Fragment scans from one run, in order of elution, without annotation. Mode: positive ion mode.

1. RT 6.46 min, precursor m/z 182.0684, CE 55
strong (>30%): 152.0622 153.0702
medium (5-30%): 113.9641 153.9082 154.0734 154.9076 169.8947 182.0685
weak (<5%): 56.9657 130.0655 169.0650 175.9849 176.9819 180.0843

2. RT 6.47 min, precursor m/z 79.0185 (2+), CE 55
strong (>30%): 56.9656 97.0081
medium (5-30%): 60.0452 67.5106 76.5158 85.5210 95.0497 120.0239
weak (<5%): 58.5055 61.0158 63.3494 65.8797 88.0237 100.0878

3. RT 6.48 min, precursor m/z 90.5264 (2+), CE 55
strong (>30%): 56.9656 65.0394 68.9529 113.9640
medium (5-30%): 52.3251 56.9441 64.1976 66.0417 67.5106 68.6886 71.5643 77.6957 119.6577 131.9744

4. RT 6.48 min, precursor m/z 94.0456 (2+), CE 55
strong (>30%): 91.0018 121.9582 130.9585 148.9689
medium (5-30%): 67.0550 71.0298 80.9320 91.4821 92.0002 102.5096 123.9553 132.9557 150.9660 171.9852

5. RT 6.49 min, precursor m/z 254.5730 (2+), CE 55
strong (>30%): 105.0704 163.0391 231.0610
medium (5-30%): 77.0091 91.0548 97.0083 130.0652 165.0700 178.0775 183.0804 206.6389 211.0756 225.0547 304.8757

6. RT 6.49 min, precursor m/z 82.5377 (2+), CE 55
strong (>30%): 56.9656 71.0298
medium (5-30%): 55.0551 58.5054 67.5106 72.0286 76.5159 80.0350 82.5377 88.0238 91.5430 100.0249 118.0349
weak (<5%): 79.0185

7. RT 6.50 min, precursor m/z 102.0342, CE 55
strong (>30%): 78.9977 97.0081
medium (5-30%): 60.9873

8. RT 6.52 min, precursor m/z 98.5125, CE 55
strong (>30%): 56.9656
medium (5-30%): 68.9528
weak (<5%): 70.0658 72.9378 87.0045

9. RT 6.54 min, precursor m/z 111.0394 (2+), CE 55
strong (>30%): 68.9529 96.5315 100.0249 105.0037 106.0045 205.4887
medium (5-30%): 55.0550 68.9979 70.9425 86.9932 88.9531 105.5364 107.0012 108.0392

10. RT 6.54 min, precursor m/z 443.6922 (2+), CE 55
strong (>30%): 178.0779 179.0858
medium (5-30%): 70.0659 110.0717 134.0967 180.0892
weak (<5%): 72.0815 84.0814 86.0971 120.0810 130.0656 144.0805 149.1074 156.0772

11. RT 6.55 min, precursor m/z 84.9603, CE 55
strong (>30%): 56.9656 84.9604
medium (5-30%): 71.9526
weak (<5%): 56.0504 69.0344 74.9762

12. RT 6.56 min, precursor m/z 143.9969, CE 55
strong (>30%): 62.9299 84.9603 97.0082 120.0240 121.9665 138.0343
medium (5-30%): 58.9217 61.0082 78.9977 102.9711 109.9236 113.0591

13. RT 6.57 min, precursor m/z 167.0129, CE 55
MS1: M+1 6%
strong (>30%): 84.9604
medium (5-30%): 56.9657 102.9708 120.0811 120.9812 125.9539 125.9865 143.9971
weak (<5%): 84.9277 93.0704 103.0548 105.9634 121.0844 148.0552

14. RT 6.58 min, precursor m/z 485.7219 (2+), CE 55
strong (>30%): 178.0778 179.0858
medium (5-30%): 70.0659 84.0814 130.0654 180.0889
weak (<5%): 120.0813 129.1026 130.0868 147.1130 167.0819 185.0923 217.1340 233.0963

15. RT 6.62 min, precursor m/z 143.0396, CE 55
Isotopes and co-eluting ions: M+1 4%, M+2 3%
strong (>30%): 78.9977 97.0081 120.0239 138.0342
medium (5-30%): 54.0685 60.9873 73.9169 77.9234 84.9041 84.9136 84.9601 87.0956 102.0134 143.0393

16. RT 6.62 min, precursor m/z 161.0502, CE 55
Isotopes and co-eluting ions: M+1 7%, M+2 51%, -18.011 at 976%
strong (>30%): 138.0342
medium (5-30%): 97.0081 120.0239 161.0502
weak (<5%): 78.9977 136.0551

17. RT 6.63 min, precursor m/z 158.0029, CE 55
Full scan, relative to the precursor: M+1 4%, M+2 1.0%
strong (>30%): 78.9977 97.0081 106.9924 125.0028
medium (5-30%): 120.0239 130.0081
weak (<5%): 60.9873 148.0187

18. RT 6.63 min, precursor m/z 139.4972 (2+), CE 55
strong (>30%): 57.0707 69.0343 83.0499 98.8979 116.9863 124.0887 174.9847 204.0623
medium (5-30%): 56.9656 98.9759 109.0652 116.9667 116.9722 204.0508

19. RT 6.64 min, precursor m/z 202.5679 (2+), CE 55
strong (>30%): 69.0707 70.0740 71.0773 84.9604 97.0082 155.8999 179.0775 195.0721 197.0878 206.6534
medium (5-30%): 56.9657 121.0432 184.0759 304.8730

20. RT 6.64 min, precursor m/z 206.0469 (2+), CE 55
strong (>30%): 146.0600 149.0234 203.3443
medium (5-30%): 56.9657 91.0547 105.0705 107.0496 118.0656 121.0287 150.0270 178.0781 179.0859 213.0077 304.8797

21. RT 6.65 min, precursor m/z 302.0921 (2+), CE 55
strong (>30%): 130.0653 178.0779 179.0859
medium (5-30%): 56.9655 70.0658 123.0443 131.0689 172.0283 180.0889 182.0879 186.0552 199.0392 232.1125 279.0331

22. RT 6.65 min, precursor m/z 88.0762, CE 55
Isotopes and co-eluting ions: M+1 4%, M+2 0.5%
strong (>30%): 88.0763
weak (<5%): 70.0659

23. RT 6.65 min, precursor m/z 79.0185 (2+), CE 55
strong (>30%): 56.9656 97.0081
medium (5-30%): 60.0453 67.5108 74.4861 74.8912 76.5159 79.0221 85.5211 88.0238 88.6376 95.0498 117.4851 120.0241

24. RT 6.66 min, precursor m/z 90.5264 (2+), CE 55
strong (>30%): 56.9656 68.9529 113.9642
medium (5-30%): 56.2138 61.1831 66.0266 66.0912 73.2507 74.5575 77.8060 87.0046 110.3858 152.2476 160.1892

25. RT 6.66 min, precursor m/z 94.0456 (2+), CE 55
strong (>30%): 91.0017 121.9582 130.9584 148.9690 150.9659
medium (5-30%): 71.0297 81.9964 90.5314 92.0002 102.5096 123.9551 132.9553 139.9685 171.9849

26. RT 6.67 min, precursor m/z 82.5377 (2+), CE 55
strong (>30%): 56.9656 71.0298
medium (5-30%): 55.0551 67.5107 71.5301 72.0287 76.5159 80.0350 82.5377 88.0237 100.0248 121.9581 148.9692
weak (<5%): 67.0423

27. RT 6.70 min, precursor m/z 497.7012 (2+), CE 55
strong (>30%): 178.0777 179.0857
medium (5-30%): 70.0658 84.0814 130.0653 180.0891 208.9549
weak (<5%): 86.0970 120.0808 207.3120 207.3219 286.1340 315.0501

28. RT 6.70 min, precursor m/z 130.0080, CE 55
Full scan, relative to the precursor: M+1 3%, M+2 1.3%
strong (>30%): 97.0081
medium (5-30%): 60.9872 78.9977 103.0547 120.0239
weak (<5%): 88.1127 95.0497 102.0135

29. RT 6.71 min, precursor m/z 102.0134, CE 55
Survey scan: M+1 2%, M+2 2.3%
strong (>30%): 78.9977 97.0081
medium (5-30%): 60.9873
weak (<5%): 102.0135

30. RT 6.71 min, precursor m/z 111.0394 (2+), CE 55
strong (>30%): 68.6632 68.7050 68.8005 68.9528 70.2493 70.9425 82.0658 86.9932 96.5312 105.0037 105.5364 106.0045 151.3383 206.6336

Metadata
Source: Bacteroides thetaiotaomicron
Mass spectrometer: Thermo Q-Exactive HF
Study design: Stable isotope-resolved metabolomics of polyamine biosynthesis by gut microbes. Fecal microbes from healthy humans and mice, and single Bacteroides strains, were incubated anaerobically with 13C-labelled inulin. Human and mouse microbiomes are compared.
Treatment: 13C-labelled inulin tracer
Material: microbial cells
Method: Fmoc-derivatization-LC-HRMS
Strain: ATCC 29148
Time: 24 h
Project: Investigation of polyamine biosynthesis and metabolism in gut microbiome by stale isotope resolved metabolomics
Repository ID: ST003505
